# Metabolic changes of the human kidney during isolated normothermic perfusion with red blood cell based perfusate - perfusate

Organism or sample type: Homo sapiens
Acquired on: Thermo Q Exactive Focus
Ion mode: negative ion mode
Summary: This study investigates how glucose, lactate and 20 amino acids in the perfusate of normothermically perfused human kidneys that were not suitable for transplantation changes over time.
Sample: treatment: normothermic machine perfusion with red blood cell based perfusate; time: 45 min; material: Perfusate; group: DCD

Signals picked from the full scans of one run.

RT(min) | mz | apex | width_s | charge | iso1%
1.48 | 207.103 | 5.8e5 | 6 | 1 | 13
1.48 | 343.285 | 5.2e5 | 3 | 1 | 20
1.48 | 511.473 | 4.4e5 | 2 | 1 | 40
1.48 | 447.064 | 4.1e5 | 5 | 1 | 33
1.48 | 537.489 | 3.3e5 | 2 | 1 | 35
1.48 | 349.074 | 3.2e5 | 5 | - | -
1.49 | 315.254 | 1.5e6 | 3 | 1 | 26
1.49 | 241.217 | 1.2e6 | 3 | 1 | 16
1.49 | 243.899 | 5.5e5 | 2 | - | -
1.49 | 371.066 | 4.5e5 | 6 | 1 | 36
1.49 | 337.236 | 3.2e5 | 3 | 1 | 23
1.49 | 277.145 | 1.0e7 | 2 | 1 | 17
1.49 | 510.611 | 7.1e5 | 2 | 1 | 27
1.49 | 350.359 | 6.9e5 | 2 | 1 | 19
1.49 | 301.238 | 4.3e5 | 3 | 1 | 21
1.49 | 151.051 | 3.6e5 | 12 | - | -
1.50 | 254.371 | 1.0e8 | 2 | 1 | 15
1.50 | 253.365 | 2.4e7 | 2 | - | -
1.50 | 227.202 | 5.9e6 | 2 | 1 | 13
1.50 | 314.392 | 3.2e6 | 2 | 1 | 17
1.50 | 252.359 | 3.1e6 | 2 | - | -
1.50 | 199.170 | 2.3e6 | 2 | 1 | 11
1.50 | 297.243 | 1.0e6 | 2 | 1 | 19
1.50 | 313.386 | 6.4e5 | 2 | - | -
1.50 | 225.186 | 5.4e5 | 2 | - | -
1.50 | 300.376 | 5.1e5 | 2 | - | -
1.50 | 509.749 | 4.4e5 | 2 | 1 | 28
1.50 | 185.155 | 4.2e5 | 3 | - | -
1.50 | 336.374 | 3.4e5 | 2 | - | -
1.50 | 251.353 | 3.1e5 | 2 | - | -
1.50 | 171.139 | 6.3e6 | 8 | 1 | 10
1.50 | 157.123 | 4.8e6 | 4 | 1 | 9
1.50 | 293.176 | 2.3e6 | 2 | 1 | 17
1.50 | 169.123 | 7.3e5 | 2 | 1 | 8
1.50 | 311.223 | 6.1e5 | 2 | 1 | 20
1.50 | 595.494 | 5.2e5 | 2 | 1 | 42
1.50 | 593.478 | 4.4e5 | 2 | 1 | 42
1.50 | 271.228 | 4.4e5 | 2 | 1 | 19
1.50 | 299.259 | 4.1e5 | 2 | 1 | 18
1.50 | 269.212 | 3.5e5 | 2 | - | -
1.50 | 215.165 | 3.1e5 | 2 | - | -
1.51 | 187.134 | 4.8e6 | 5 | 1 | 10
1.53 | 286.079 | 1.9e6 | 14 | 1 | 7
1.56 | 143.108 | 4.7e7 | 9 | 1 | 9
1.56 | 353.160 | 6.2e6 | 4 | 1 | 18
1.56 | 416.156 | 7.4e5 | 5 | 1 | 18
1.56 | 185.118 | 5.2e5 | 6 | 1 | 11
1.56 | 108.996 | 3.2e5 | 16 | - | -
1.56 | 346.099 | 4.7e6 | 15 | 1 | 11
1.56 | 166.054 | 1.1e6 | 16 | - | -
1.56 | 166.984 | 3.4e5 | 17 | - | -
1.58 | 84.009 | 5.1e5 | 15 | - | -
1.60 | 141.017 | 7.6e6 | 19 | 1 | 4
1.60 | 155.874 | 5.5e5 | 17 | - | -
1.61 | 120.038 | 5.6e5 | 29 | - | -
1.63 | 416.156 | 5.3e5 | 4 | - | -
1.64 | 141.092 | 2.8e6 | 6 | 1 | 7
1.64 | 157.087 | 7.9e5 | 7 | 1 | 8
1.65 | 159.103 | 6.0e7 | 7 | 1 | 9
1.65 | 319.212 | 3.1e5 | 3 | 1 | 16
1.69 | 146.966 | 2.1e6 | 25 | - | -
1.73 | 243.899 | 1.4e6 | 4 | - | -
1.73 | 245.895 | 4.8e5 | 4 | - | -
1.74 | 216.880 | 5.8e5 | 7 | - | -
1.74 | 218.876 | 3.3e5 | 7 | - | -
1.76 | 132.868 | 6.7e5 | 22 | - | -
1.76 | 134.865 | 4.1e5 | 18 | - | -
1.78 | 189.861 | 7.1e5 | 7 | - | -
1.78 | 191.858 | 5.6e5 | 7 | - | -
1.86 | 137.892 | 3.4e5 | 11 | - | -
1.87 | 136.892 | 3.7e6 | 11 | - | -
1.88 | 134.895 | 1.3e7 | 11 | - | -
1.88 | 135.895 | 1.3e6 | 11 | - | -
1.88 | 132.900 | 7.4e5 | 10 | - | -
1.90 | 416.156 | 4.5e5 | 7 | - | -
1.92 | 182.093 | 6.6e5 | 94 | - | -
1.94 | 216.854 | 3.3e5 | 12 | - | -
1.95 | 172.958 | 3.1e5 | 5 | - | -
1.95 | 115.921 | 3.0e6 | 10 | 1 | 11
1.95 | 130.944 | 2.1e6 | 11 | - | -
1.95 | 132.923 | 4.1e5 | 8 | - | -
1.97 | 155.002 | 5.0e6 | 7 | 1 | 2
1.97 | 239.096 | 6.5e5 | 5 | - | -
1.98 | 165.019 | 1.3e6 | 12 | - | -
1.99 | 325.184 | 5.1e5 | 6 | 1 | 17
1.99 | 118.927 | 4.4e5 | 6 | - | -
1.99 | 121.031 | 4.1e5 | 7 | - | -
2.00 | 116.929 | 1.5e7 | 7 | - | -
2.00 | 281.249 | 1.3e7 | 2 | 1 | 19
2.00 | 156.996 | 1.9e6 | 3 | 1 | 7
2.00 | 78.919 | 6.4e5 | 7 | - | -
2.00 | 311.169 | 5.5e5 | 6 | 1 | 17
2.00 | 377.236 | 5.4e5 | 3 | 1 | 20
2.00 | 303.233 | 4.8e5 | 3 | 1 | 21
2.00 | 279.233 | 5.5e6 | 2 | 1 | 19
2.00 | 87.009 | 3.5e6 | 7 | 1 | 4
2.00 | 117.929 | 1.8e6 | 7 | - | -
2.00 | 379.252 | 1.1e6 | 2 | 1 | 19
2.00 | 114.934 | 7.0e5 | 7 | - | -
2.00 | 317.225 | 6.2e5 | 3 | 1 | 19
2.00 | 224.062 | 5.1e5 | 3 | 2 | 26
2.00 | 345.281 | 3.5e5 | 2 | 1 | 19
2.01 | 283.264 | 2.9e7 | 2 | 1 | 19
2.01 | 253.217 | 3.5e6 | 2 | 1 | 15
2.01 | 351.221 | 2.1e6 | 2 | 1 | 18
2.01 | 319.241 | 1.2e6 | 2 | 1 | 17
2.01 | 269.249 | 1.0e6 | 2 | 1 | 16
2.01 | 315.254 | 6.9e5 | 2 | 1 | 29
2.01 | 277.217 | 5.6e5 | 2 | 1 | 18
2.01 | 267.233 | 3.5e5 | 2 | 1 | 16
2.01 | 315.210 | 3.4e5 | 2 | 1 | 18
2.01 | 255.233 | 5.3e7 | 2 | 1 | 18
2.01 | 241.217 | 1.6e6 | 2 | 1 | 14
2.01 | 151.051 | 1.1e6 | 3 | 1 | 7
2.01 | 291.210 | 1.1e6 | 2 | 1 | 16
2.01 | 350.359 | 6.8e5 | 2 | 1 | 14
2.01 | 119.947 | 5.6e5 | 15 | - | -
2.01 | 330.919 | 3.6e5 | 10 | 1 | 21
2.01 | 132.954 | 3.3e5 | 7 | - | -
2.02 | 254.371 | 2.2e7 | 2 | 1 | 14
2.02 | 253.365 | 5.0e6 | 2 | - | -
2.02 | 227.202 | 3.3e6 | 2 | 1 | 15
2.02 | 130.957 | 1.0e6 | 7 | - | -
2.02 | 314.392 | 6.5e5 | 2 | 1 | 20
2.02 | 252.359 | 6.5e5 | 2 | - | -
2.02 | 80.917 | 6.3e5 | 7 | - | -
2.02 | 115.040 | 5.5e5 | 9 | 1 | 7
2.03 | 322.055 | 4.5e6 | 8 | 1 | 7
2.03 | 380.014 | 3.7e5 | 5 | - | -
2.03 | 92.928 | 1.6e6 | 116 | - | -
2.03 | 94.925 | 1.0e6 | 116 | - | -
2.03 | 199.170 | 7.8e5 | 3 | 1 | 15
2.04 | 277.145 | 1.5e6 | 2 | 1 | 16
2.04 | 171.139 | 2.5e6 | 3 | 1 | 10
2.04 | 115.007 | 1.3e6 | 347 | - | -
2.04 | 117.004 | 4.8e5 | 88 | - | -
2.05 | 157.123 | 5.3e6 | 3 | 1 | 9
2.05 | 135.895 | 1.4e6 | 78 | - | -
2.06 | 169.123 | 4.3e5 | 4 | 1 | 11
2.06 | 129.056 | 5.4e6 | 5 | 1 | 6
2.06 | 293.176 | 3.9e5 | 4 | 1 | 19
2.06 | 165.997 | 3.8e5 | 4 | - | -
2.07 | 143.108 | 1.7e8 | 4 | 1 | 9
2.07 | 203.129 | 1.2e6 | 5 | 1 | 11
2.07 | 225.111 | 5.1e5 | 4 | 1 | 11
2.11 | 195.906 | 3.7e5 | 41 | - | -
2.12 | 194.906 | 2.5e6 | 57 | - | -
2.13 | 129.092 | 6.1e5 | 9 | - | -
2.19 | 141.092 | 6.8e6 | 12 | 1 | 9
2.26 | 187.134 | 1.7e6 | 21 | 1 | 10
2.33 | 115.076 | 1.1e6 | 21 | - | -
2.46 | 134.865 | 4.5e5 | 71 | - | -
2.64 | 354.164 | 1.3e6 | 24 | 1 | 14
2.64 | 390.141 | 3.6e5 | 24 | - | -
2.66 | 197.076 | 3.9e5 | 40 | - | -
2.66 | 353.160 | 6.9e6 | 24 | - | -
2.66 | 389.137 | 2.0e6 | 21 | - | -
2.66 | 391.134 | 6.0e5 | 21 | 1 | 19
2.69 | 195.079 | 1.3e6 | 41 | 1 | 8
3.03 | 279.039 | 7.2e5 | 23 | 1 | 10
3.03 | 349.110 | 3.6e5 | 28 | - | -
3.04 | 121.029 | 5.5e5 | 31 | - | -
3.10 | 147.093 | 7.0e5 | 3 | - | -
3.14 | 208.935 | 4.8e5 | 53 | - | -
3.15 | 152.029 | 3.9e5 | 26 | - | -
3.17 | 151.026 | 7.7e6 | 27 | - | -
3.18 | 147.093 | 6.9e5 | 7 | - | -
3.19 | 172.011 | 3.6e5 | 27 | - | -
3.20 | 173.005 | 2.3e6 | 29 | - | -
3.21 | 135.031 | 2.5e7 | 29 | 1 | 5
3.23 | 92.025 | 3.4e5 | 26 | - | -
3.24 | 171.008 | 6.7e6 | 29 | - | -
3.35 | 135.895 | 1.0e6 | 4 | - | -
3.35 | 198.954 | 3.9e5 | 43 | - | -
3.35 | 330.919 | 3.9e5 | 41 | - | -
3.36 | 72.943 | 1.2e6 | 49 | - | -
3.40 | 123.949 | 5.0e5 | 40 | - | -
3.40 | 197.973 | 7.4e5 | 35 | - | -
3.40 | 89.970 | 7.2e5 | 41 | - | -
3.41 | 70.946 | 1.5e6 | 49 | - | -
3.41 | 142.973 | 2.6e6 | 41 | - | -
3.42 | 87.973 | 9.5e5 | 41 | - | -
3.42 | 125.946 | 5.0e5 | 38 | - | -
3.43 | 140.976 | 2.6e6 | 40 | - | -
3.43 | 195.976 | 1.5e6 | 35 | - | -
3.43 | 193.979 | 1.1e6 | 37 | - | -
3.43 | 144.970 | 8.6e5 | 40 | - | -
3.43 | 252.942 | 4.6e5 | 51 | - | -
3.44 | 158.939 | 1.1e6 | 56 | - | -
3.52 | 164.839 | 8.4e5 | 95 | - | -
3.52 | 166.835 | 3.7e5 | 90 | - | -
3.53 | 162.842 | 8.2e5 | 95 | - | -
3.57 | 220.971 | 6.1e5 | 57 | - | -
3.59 | 369.155 | 1.3e6 | 85 | 1 | 18
3.59 | 98.967 | 4.9e5 | 128 | - | -
3.59 | 405.132 | 4.6e5 | 17 | - | -
3.59 | 238.913 | 3.6e5 | 61 | - | -
3.61 | 148.028 | 6.4e6 | 32 | 1 | 4
3.62 | 96.970 | 1.3e6 | 129 | 1 | 1
3.62 | 174.964 | 6.7e5 | 13 | 1 | 11
